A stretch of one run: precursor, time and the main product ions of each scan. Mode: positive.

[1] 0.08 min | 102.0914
strong (>30%): 60.0441 102.0875
medium (5-30%): 60.0804

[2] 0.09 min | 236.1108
strong (>30%): 159.0660
medium (5-30%): 57.0749 98.9729 113.0602 130.8920 134.0646 158.0102 179.1005 180.1071 219.1020

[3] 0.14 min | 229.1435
strong (>30%): 54.9455 55.0559 56.0519 95.9645 127.0857 127.9527 128.0654 145.0258 169.0999 187.1015 187.1380 210.8700 212.0703
medium (5-30%): 101.0938 137.0992

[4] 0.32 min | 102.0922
strong (>30%): 60.0449 102.0886
medium (5-30%): 60.0809

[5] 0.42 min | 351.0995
strong (>30%): 351.0955
medium (5-30%): 136.9388 252.9189 253.0760 268.9980 269.0953 288.8833
weak (<5%): 112.8953

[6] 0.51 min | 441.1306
strong (>30%): 441.1308
medium (5-30%): 378.8728
weak (<5%): 320.9429

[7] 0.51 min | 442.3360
strong (>30%): 425.3040 442.3346
medium (5-30%): 59.0478 59.0560 110.0718 117.0910 175.1309 233.1746 425.3341

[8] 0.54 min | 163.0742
strong (>30%): 77.0399 105.0337 163.0744
medium (5-30%): 51.0298 93.0670 102.0934 121.0644 121.1039 145.0652
weak (<5%): 79.0526 103.1085

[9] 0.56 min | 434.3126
strong (>30%): 417.2201 434.3114
medium (5-30%): 59.0630 119.0851 120.0887 135.0816 136.0834
weak (<5%): 121.0923 282.1387 283.1501 376.2520 389.1874

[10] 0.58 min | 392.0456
strong (>30%): 271.9373 376.2509
medium (5-30%): 149.0223 149.0321 286.8998
weak (<5%): 271.9594

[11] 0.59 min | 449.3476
strong (>30%): 449.3448
medium (5-30%): 74.0985 376.2611
weak (<5%): 74.1091 133.0660 297.1270 376.2468

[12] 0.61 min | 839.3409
strong (>30%): 453.1666
medium (5-30%): 425.1364 463.3663 464.3681 839.3422

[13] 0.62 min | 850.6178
strong (>30%): 475.3674
medium (5-30%): 376.2636

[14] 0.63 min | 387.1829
strong (>30%): 105.0701 331.1295 387.1874
medium (5-30%): 121.0646 175.0145 275.0686

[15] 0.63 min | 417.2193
strong (>30%): 119.0849 120.0889 417.2198
medium (5-30%): 121.0919 356.9501
weak (<5%): 133.0663 135.0779 136.0782 234.9093 356.9008

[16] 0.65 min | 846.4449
strong (>30%): 415.2104 432.2356 846.4407
medium (5-30%): 119.0849 281.1360
weak (<5%): 135.0802

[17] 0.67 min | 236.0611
strong (>30%): 86.0974 87.1005
medium (5-30%): 58.0681

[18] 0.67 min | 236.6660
strong (>30%): 86.0979 87.1007
medium (5-30%): 58.0670

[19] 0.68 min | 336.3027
strong (>30%): 235.1809
medium (5-30%): 86.0971 102.1286

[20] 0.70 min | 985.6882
strong (>30%): 235.1804 610.4282
medium (5-30%): 985.6860

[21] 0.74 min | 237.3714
strong (>30%): 86.0979 87.1012
medium (5-30%): 58.0678 88.1043

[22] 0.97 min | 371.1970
strong (>30%): 175.0133 315.1321 371.1998
medium (5-30%): 59.0627 59.0703 111.0436 129.0527 231.0788 259.0640 268.2634 353.2023
weak (<5%): 129.0667 163.0427 175.0338

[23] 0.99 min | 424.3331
strong (>30%): 424.3339
medium (5-30%): 295.0341 351.0882 407.1562 407.3221
weak (<5%): 59.0625 67.0547 85.0314 86.0307 127.0868 130.9342 133.0837 208.1696 214.9916 239.1439 312.1145 325.2702 351.1076 351.1243 365.2661 407.2982

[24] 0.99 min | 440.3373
strong (>30%): 180.9788 440.3372
medium (5-30%): 71.0909 198.9903 311.1148 423.2419
weak (<5%): 57.0739 85.0325 99.0107 113.1310 134.9767 259.9423 311.1366 321.2051 423.2839

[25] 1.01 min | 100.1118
strong (>30%): 55.0569 83.0867 100.1136
weak (<5%): 53.0426

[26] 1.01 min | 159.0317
strong (>30%): 98.9764
medium (5-30%): 54.9874 71.9547

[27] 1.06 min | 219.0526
strong (>30%): 98.9754 159.0331
medium (5-30%): 54.9888 158.9945
weak (<5%): 71.9526

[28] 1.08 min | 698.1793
strong (>30%): 638.1586 698.1816
medium (5-30%): 521.1371 594.1697 656.1731

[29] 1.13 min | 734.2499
strong (>30%): 616.1762
medium (5-30%): 638.1534 674.2300 734.2509

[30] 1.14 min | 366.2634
strong (>30%): 88.1120
medium (5-30%): 279.0897 366.2679
weak (<5%): 348.2964 349.2705

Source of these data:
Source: Homo sapiens
Material: plasma
Title: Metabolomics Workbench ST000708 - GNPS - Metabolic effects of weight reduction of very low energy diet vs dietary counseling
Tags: Metabolomics Workbench, ST000708, MS analysis
